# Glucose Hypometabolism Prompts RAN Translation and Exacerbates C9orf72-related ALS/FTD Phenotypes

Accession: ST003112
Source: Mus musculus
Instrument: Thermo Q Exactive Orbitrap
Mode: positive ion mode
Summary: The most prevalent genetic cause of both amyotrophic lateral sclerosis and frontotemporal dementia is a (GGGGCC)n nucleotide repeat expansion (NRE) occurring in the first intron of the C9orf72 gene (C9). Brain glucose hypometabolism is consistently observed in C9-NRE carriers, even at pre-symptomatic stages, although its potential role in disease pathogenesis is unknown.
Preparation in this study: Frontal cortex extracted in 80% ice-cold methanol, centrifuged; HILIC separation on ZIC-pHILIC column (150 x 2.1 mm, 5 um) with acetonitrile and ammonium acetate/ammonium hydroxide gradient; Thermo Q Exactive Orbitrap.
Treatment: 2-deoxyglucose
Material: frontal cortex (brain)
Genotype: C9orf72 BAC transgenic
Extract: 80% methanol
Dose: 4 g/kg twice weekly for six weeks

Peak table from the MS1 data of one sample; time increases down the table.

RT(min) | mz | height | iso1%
10.36 | 149.077 | 1.1e5 | -
10.36 | 520.086 | 5.1e4 | -
10.36 | 185.058 | 4.9e4 | -
10.38 | 104.079 | 3.0e5 | -
10.38 | 104.078 | 2.9e5 | -
10.38 | 104.062 | 2.8e5 | -
10.38 | 523.046 | 2.3e5 | -
10.38 | 126.010 | 2.2e5 | -
10.38 | 854.155 | 1.8e5 | -
10.38 | 474.288 | 1.5e5 | -
10.38 | 457.162 | 1.3e5 | -
10.38 | 144.048 | 1.1e5 | -
10.39 | 126.029 | 3.9e5 | -
10.39 | 108.080 | 2.0e5 | -
10.39 | 168.048 | 1.7e5 | -
10.39 | 211.074 | 1.2e5 | -
10.39 | 174.127 | 1.1e5 | -
10.39 | 179.063 | 1.1e5 | -
10.39 | 273.018 | 1.0e5 | -
10.39 | 144.046 | 9.0e4 | -
10.39 | 643.105 | 5.6e4 | -
10.39 | 318.718 | 4.1e4 | -
10.39 | 290.134 | 3.9e4 | -
10.41 | 246.021 | 2.4e5 | -
10.41 | 398.032 | 2.2e5 | -
10.41 | 167.041 | 1.4e5 | -
10.41 | 104.043 | 1.4e5 | -
10.41 | 104.099 | 1.3e5 | -
10.41 | 270.108 | 1.2e5 | -
10.41 | 330.009 | 1.1e5 | -
10.41 | 113.107 | 8.3e4 | -
10.43 | 176.091 | 4.1e5 | -
10.43 | 268.084 | 2.6e5 | -
10.43 | 318.216 | 2.4e5 | -
10.43 | 128.107 | 1.2e5 | -
10.43 | 295.951 | 9.4e4 | -
10.43 | 125.985 | 8.9e4 | -
10.43 | 435.126 | 8.5e4 | -
10.43 | 560.141 | 8.5e4 | -
10.43 | 151.086 | 8.3e4 | -
10.45 | 189.030 | 1.8e5 | -
10.45 | 203.113 | 1.1e5 | -
10.45 | 348.069 | 1.0e5 | -
10.45 | 187.107 | 7.9e4 | -
10.45 | 250.024 | 7.6e4 | -
10.45 | 135.055 | 7.2e4 | -
10.45 | 139.018 | 6.7e4 | -
10.45 | 97.039 | 6.5e4 | -
10.45 | 384.088 | 6.4e4 | -
10.47 | 413.175 | 2.1e5 | -
10.47 | 132.071 | 1.7e5 | -
10.47 | 456.181 | 9.8e4 | -
10.47 | 167.081 | 8.9e4 | -
10.47 | 120.081 | 8.5e4 | -
10.47 | 810.129 | 6.9e4 | -
10.49 | 332.094 | 1.8e5 | -
10.49 | 297.949 | 7.8e4 | -
10.49 | 104.084 | 7.6e4 | -
10.49 | 234.029 | 5.8e4 | -
10.49 | 182.048 | 5.7e4 | -
10.49 | 149.059 | 5.2e4 | -
10.51 | 168.043 | 2.4e5 | -
10.51 | 201.015 | 2.0e5 | -
10.51 | 124.039 | 9.9e4 | -
10.51 | 317.196 | 7.5e4 | -
10.51 | 137.065 | 6.5e4 | -
10.51 | 136.021 | 6.5e4 | -
10.51 | 142.050 | 5.6e4 | -
10.53 | 164.128 | 1.3e5 | -
10.53 | 201.054 | 1.1e5 | -
10.53 | 140.001 | 1.0e5 | -
10.53 | 99.055 | 8.5e4 | -
10.53 | 304.149 | 7.7e4 | -
10.53 | 189.087 | 5.4e4 | -
10.55 | 265.085 | 2.1e5 | -
10.55 | 504.191 | 1.5e5 | 32
10.55 | 574.093 | 1.3e5 | -
10.55 | 247.128 | 9.5e4 | -
10.55 | 119.058 | 8.7e4 | -
10.55 | 389.238 | 8.5e4 | -
10.55 | 125.107 | 5.7e4 | -
10.55 | 101.034 | 4.8e4 | -
10.57 | 132.071 | 1.9e5 | -
10.57 | 172.152 | 1.5e5 | -
10.57 | 182.031 | 8.3e4 | -
10.57 | 329.148 | 7.6e4 | -
10.57 | 258.075 | 7.5e4 | -
10.57 | 266.159 | 5.9e4 | -
10.57 | 165.113 | 5.6e4 | -
10.57 | 157.060 | 5.5e4 | -
10.57 | 156.102 | 5.4e4 | -
10.57 | 789.128 | 5.1e4 | -
10.57 | 123.091 | 4.6e4 | -
10.57 | 134.071 | 4.1e4 | -
10.57 | 474.377 | 4.0e4 | -
10.59 | 87.055 | 1.3e5 | -
10.59 | 200.022 | 1.1e5 | -
10.59 | 352.127 | 5.5e4 | -
10.59 | 206.077 | 5.4e4 | -
10.59 | 324.845 | 5.0e4 | -
10.59 | 396.163 | 4.7e4 | -
10.59 | 202.107 | 4.0e4 | -
10.61 | 117.066 | 3.2e5 | -
10.61 | 161.128 | 1.5e5 | -
10.61 | 116.034 | 1.2e5 | -
10.61 | 169.079 | 8.4e4 | -
10.61 | 169.985 | 5.9e4 | -
10.61 | 373.182 | 4.3e4 | -
10.63 | 74.096 | 4.7e5 | -
10.63 | 181.108 | 4.4e5 | 10
10.63 | 132.072 | 2.0e5 | -
10.63 | 241.049 | 2.0e5 | -
10.63 | 662.661 | 1.6e5 | 79
10.63 | 204.134 | 1.1e5 | -
10.63 | 163.053 | 1.1e5 | -
10.63 | 329.192 | 8.4e4 | -
10.63 | 152.081 | 7.9e4 | -
10.63 | 139.086 | 6.6e4 | -
10.63 | 255.133 | 5.7e4 | -
10.63 | 103.955 | 5.7e4 | -
10.63 | 155.042 | 5.5e4 | -
10.63 | 144.138 | 5.3e4 | -
10.63 | 73.789 | 5.1e4 | -
10.63 | 150.112 | 5.1e4 | -
10.63 | 144.102 | 4.1e4 | -
10.65 | 453.219 | 2.4e5 | -
10.65 | 198.087 | 2.4e5 | -
10.65 | 291.154 | 2.4e5 | -
10.65 | 209.103 | 2.1e5 | -
10.65 | 237.910 | 1.6e5 | -
10.65 | 265.069 | 1.0e5 | -
10.65 | 119.089 | 1.0e5 | -
10.65 | 124.075 | 9.3e4 | -
10.65 | 186.123 | 7.6e4 | -
10.65 | 180.076 | 7.4e4 | -
10.65 | 109.076 | 5.4e4 | -
10.65 | 475.201 | 4.2e4 | -
10.67 | 438.200 | 4.7e5 | 18
10.67 | 272.171 | 1.7e5 | -
10.67 | 442.169 | 1.5e5 | -
10.67 | 227.098 | 1.5e5 | -
10.67 | 164.082 | 1.4e5 | -
10.67 | 159.157 | 1.2e5 | -
10.67 | 122.071 | 8.9e4 | -
10.67 | 248.112 | 8.7e4 | -
10.67 | 362.131 | 6.2e4 | -
10.67 | 146.165 | 5.5e4 | -
10.67 | 122.081 | 5.3e4 | -
10.67 | 185.032 | 5.2e4 | -
10.67 | 341.077 | 5.1e4 | -
10.67 | 304.174 | 4.6e4 | -
10.69 | 206.113 | 2.2e5 | -
10.69 | 115.094 | 1.1e5 | -
10.69 | 165.051 | 9.3e4 | -
10.69 | 254.018 | 9.0e4 | -
10.69 | 487.261 | 7.1e4 | -
10.69 | 244.165 | 5.5e4 | -
10.72 | 276.166 | 1.2e5 | -
10.72 | 173.021 | 9.6e4 | -
10.72 | 401.213 | 8.6e4 | -
10.72 | 217.060 | 8.4e4 | -
10.72 | 150.076 | 6.8e4 | -
10.72 | 132.065 | 6.1e4 | -
10.72 | 130.122 | 4.2e4 | -
10.72 | 217.106 | 4.0e4 | -
10.74 | 289.035 | 3.0e5 | -
10.74 | 291.033 | 1.2e5 | -
10.74 | 195.002 | 9.6e4 | -
10.74 | 401.150 | 6.3e4 | -
10.74 | 578.113 | 6.1e4 | -
10.74 | 120.055 | 5.9e4 | -
10.74 | 161.071 | 5.2e4 | -
10.74 | 126.091 | 5.1e4 | -
10.74 | 290.268 | 4.5e4 | -
10.76 | 218.149 | 2.5e5 | -
10.76 | 132.081 | 2.1e5 | -
10.76 | 434.223 | 1.1e5 | -
10.76 | 192.065 | 9.9e4 | -
10.76 | 156.069 | 9.8e4 | -
10.76 | 323.144 | 6.9e4 | -
10.76 | 259.024 | 5.7e4 | -
10.76 | 170.081 | 4.5e4 | -
10.78 | 205.060 | 2.8e5 | -
10.78 | 132.072 | 2.3e5 | -
10.78 | 453.100 | 1.4e5 | -
10.78 | 250.093 | 1.3e5 | -
10.78 | 332.561 | 1.3e5 | -
10.78 | 152.070 | 1.2e5 | -
10.78 | 294.040 | 8.1e4 | -
10.78 | 198.168 | 6.7e4 | -
10.78 | 153.065 | 6.0e4 | -
10.78 | 288.118 | 5.8e4 | -
10.78 | 133.082 | 4.7e4 | -
10.80 | 320.036 | 2.3e5 | -
10.80 | 260.026 | 1.3e5 | -
10.80 | 210.112 | 1.1e5 | -
10.80 | 339.027 | 1.1e5 | -
10.80 | 207.076 | 1.1e5 | -
10.80 | 241.153 | 1.1e5 | -
10.80 | 246.145 | 1.0e5 | -
10.80 | 456.184 | 9.2e4 | -
10.80 | 318.176 | 8.8e4 | -
10.80 | 212.082 | 8.4e4 | -
10.80 | 316.161 | 8.2e4 | -
10.80 | 473.119 | 7.9e4 | -
10.80 | 241.107 | 7.4e4 | -
10.80 | 213.123 | 7.1e4 | -
10.80 | 140.070 | 6.4e4 | -
10.80 | 467.235 | 5.8e4 | -
10.80 | 236.112 | 5.7e4 | -
10.80 | 257.148 | 4.9e4 | -
10.80 | 184.027 | 4.7e4 | -
10.80 | 211.096 | 4.7e4 | -
10.80 | 206.068 | 4.5e4 | -
10.80 | 398.013 | 4.2e4 | -
10.82 | 303.050 | 3.8e5 | -
10.82 | 157.073 | 3.6e5 | -
10.82 | 370.171 | 3.1e5 | 20
10.82 | 241.139 | 3.1e5 | -
10.82 | 234.076 | 2.8e5 | -
10.82 | 427.150 | 1.9e5 | -
10.82 | 270.108 | 1.6e5 | -
10.82 | 402.143 | 1.5e5 | -
10.82 | 270.147 | 1.2e5 | -
10.82 | 343.163 | 1.2e5 | -
10.82 | 189.098 | 9.9e4 | -
10.82 | 187.144 | 9.2e4 | -
10.82 | 298.096 | 7.8e4 | -
10.82 | 420.161 | 7.2e4 | -
10.82 | 169.985 | 6.7e4 | -
10.82 | 233.149 | 6.6e4 | -
10.82 | 275.123 | 6.6e4 | -
10.82 | 759.218 | 6.3e4 | -
10.82 | 389.176 | 6.2e4 | -
10.82 | 250.050 | 5.1e4 | -
10.82 | 228.122 | 4.0e4 | -
10.84 | 105.042 | 4.2e5 | -
10.84 | 170.092 | 3.9e5 | -
10.84 | 349.116 | 3.9e5 | 15
10.84 | 76.076 | 3.5e5 | -
10.84 | 198.084 | 3.2e5 | -
10.84 | 194.084 | 3.0e5 | 12
10.84 | 88.039 | 2.6e5 | -
10.84 | 121.068 | 2.4e5 | -
10.84 | 163.053 | 2.1e5 | -
10.84 | 350.100 | 2.1e5 | -
10.84 | 146.081 | 1.7e5 | -
10.84 | 305.048 | 1.7e5 | -
10.84 | 365.104 | 1.6e5 | -
10.84 | 150.013 | 1.2e5 | -
10.84 | 231.064 | 1.1e5 | -
10.84 | 262.140 | 1.0e5 | -
10.84 | 108.054 | 9.7e4 | -
10.84 | 219.097 | 9.3e4 | -
10.84 | 128.081 | 8.5e4 | -
10.84 | 160.096 | 7.1e4 | -
10.84 | 148.082 | 6.9e4 | -
10.84 | 172.132 | 6.6e4 | -
10.84 | 138.066 | 6.6e4 | -
10.84 | 319.106 | 6.2e4 | -
10.84 | 146.060 | 6.0e4 | -
10.84 | 280.138 | 5.9e4 | -
10.84 | 322.106 | 5.9e4 | -
10.84 | 290.065 | 5.5e4 | -
10.84 | 145.060 | 5.4e4 | -
10.84 | 383.216 | 5.2e4 | -
10.84 | 187.107 | 5.2e4 | -
10.86 | 263.111 | 4.9e5 | 14
10.86 | 309.128 | 4.5e5 | 14
10.86 | 107.053 | 4.0e5 | -
10.86 | 713.065 | 3.2e5 | -
10.86 | 164.091 | 2.9e5 | -
10.86 | 711.068 | 2.6e5 | -
10.86 | 252.107 | 2.6e5 | -
10.86 | 715.061 | 2.2e5 | -
10.86 | 113.071 | 1.7e5 | -
10.86 | 230.102 | 1.7e5 | -
10.86 | 279.100 | 1.7e5 | -
10.86 | 481.250 | 1.3e5 | -
10.86 | 717.058 | 1.3e5 | -
10.86 | 164.073 | 1.2e5 | -
10.86 | 268.103 | 1.2e5 | -
10.86 | 207.159 | 1.2e5 | -
10.86 | 260.134 | 1.1e5 | -
10.86 | 179.128 | 1.1e5 | -
10.86 | 200.102 | 1.1e5 | -
10.86 | 148.042 | 1.0e5 | -
10.86 | 259.113 | 9.2e4 | -
10.86 | 180.113 | 7.7e4 | -
10.86 | 112.555 | 7.1e4 | -
10.86 | 216.086 | 6.8e4 | -
10.86 | 127.050 | 6.8e4 | -
10.86 | 719.056 | 6.2e4 | -
10.86 | 232.169 | 5.4e4 | -
10.86 | 252.143 | 4.9e4 | -
10.88 | 360.149 | 2.5e5 | -
10.88 | 356.155 | 1.7e5 | -
10.88 | 198.010 | 1.5e5 | -
10.88 | 213.094 | 1.5e5 | -
10.88 | 504.023 | 1.4e5 | -
10.88 | 220.063 | 1.2e5 | -
10.88 | 527.156 | 1.2e5 | -
10.88 | 709.070 | 1.2e5 | -
10.88 | 239.138 | 1.1e5 | -
10.88 | 141.065 | 1.0e5 | -
10.88 | 144.065 | 1.0e5 | -
10.88 | 173.092 | 9.2e4 | -
10.88 | 177.100 | 9.0e4 | -
10.88 | 209.987 | 8.8e4 | -
10.88 | 320.090 | 8.0e4 | -
10.88 | 143.081 | 6.9e4 | -
10.88 | 136.097 | 6.7e4 | -
10.88 | 147.087 | 6.5e4 | -
10.88 | 156.984 | 6.3e4 | -
10.88 | 236.148 | 5.1e4 | -
10.90 | 137.065 | 1.2e5 | -
10.90 | 205.118 | 1.1e5 | -
10.90 | 563.124 | 8.5e4 | -
10.90 | 274.150 | 8.1e4 | -
10.90 | 222.096 | 6.5e4 | -
10.90 | 279.118 | 5.4e4 | -
10.91 | 424.194 | 4.6e5 | 16
10.91 | 588.190 | 1.6e5 | -
10.91 | 207.124 | 1.4e5 | -
10.91 | 399.129 | 1.0e5 | -
10.91 | 184.045 | 9.9e4 | -
10.91 | 325.105 | 8.5e4 | -
10.91 | 392.033 | 7.4e4 | -
10.91 | 318.201 | 7.3e4 | -
10.91 | 303.176 | 6.5e4 | -
10.91 | 434.186 | 6.3e4 | -
10.93 | 242.078 | 8.4e4 | -
10.93 | 169.097 | 7.2e4 | -
10.93 | 541.146 | 7.2e4 | -
10.95 | 184.086 | 3.5e5 | -
10.95 | 452.042 | 2.2e5 | -
10.95 | 391.283 | 1.1e5 | -
10.95 | 309.052 | 7.3e4 | -
10.95 | 126.091 | 7.0e4 | -
10.97 | 395.160 | 3.9e5 | 11
10.97 | 98.983 | 1.6e5 | -
10.97 | 553.117 | 1.5e5 | -
10.97 | 482.197 | 7.4e4 | -
10.99 | 124.999 | 4.3e5 | -
10.99 | 76.076 | 3.6e5 | -
10.99 | 427.105 | 2.9e5 | -
10.99 | 86.096 | 1.8e5 | -
10.99 | 878.195 | 1.7e5 | 45
10.99 | 97.027 | 8.6e4 | -
10.99 | 83.061 | 4.6e4 | -
11.01 | 348.092 | 3.6e5 | -
11.01 | 348.040 | 1.5e5 | -
11.01 | 288.074 | 1.3e5 | -
11.01 | 87.016 | 1.2e5 | -
11.01 | 251.184 | 1.1e5 | -
11.01 | 97.076 | 7.5e4 | -
11.01 | 386.025 | 6.7e4 | -
11.03 | 251.069 | 4.8e5 | 13
11.03 | 74.096 | 4.5e5 | -
11.03 | 263.049 | 3.2e5 | -
11.03 | 166.026 | 3.1e5 | -
11.03 | 184.057 | 2.3e5 | -
11.03 | 717.112 | 1.4e5 | -
11.03 | 261.107 | 7.9e4 | -
11.03 | 253.179 | 7.2e4 | -
11.03 | 120.055 | 6.4e4 | -
11.05 | 140.010 | 1.9e5 | -
11.05 | 98.984 | 1.7e5 | -
11.05 | 184.052 | 1.2e5 | -
11.05 | 172.119 | 1.1e5 | -
11.05 | 184.139 | 1.1e5 | -
11.05 | 157.097 | 8.6e4 | -
11.05 | 94.052 | 7.8e4 | -
11.05 | 222.028 | 7.3e4 | -
11.05 | 315.142 | 7.3e4 | -
11.07 | 340.027 | 3.3e5 | -
11.07 | 199.180 | 1.2e5 | -
11.07 | 339.107 | 9.7e4 | -
11.07 | 132.071 | 8.4e4 | -
11.07 | 184.103 | 7.5e4 | -
11.07 | 415.194 | 6.2e4 | -
11.07 | 248.169 | 5.7e4 | -
11.07 | 120.080 | 5.4e4 | -
11.07 | 304.174 | 5.4e4 | -
11.09 | 215.102 | 2.9e5 | -
11.09 | 314.950 | 1.3e5 | -
11.09 | 233.125 | 1.3e5 | -
11.09 | 228.231 | 7.0e4 | -
11.09 | 149.117 | 5.3e4 | -
11.11 | 198.075 | 1.3e5 | -
11.11 | 132.065 | 5.4e4 | -
11.11 | 342.139 | 5.3e4 | -
11.11 | 369.004 | 5.2e4 | -
11.13 | 655.152 | 4.1e5 | 32
11.13 | 219.097 | 3.9e5 | 7
11.13 | 156.042 | 2.6e5 | -
11.13 | 336.139 | 2.3e5 | -
11.13 | 517.107 | 6.7e4 | -
11.13 | 198.168 | 6.3e4 | -
11.13 | 211.096 | 6.1e4 | -
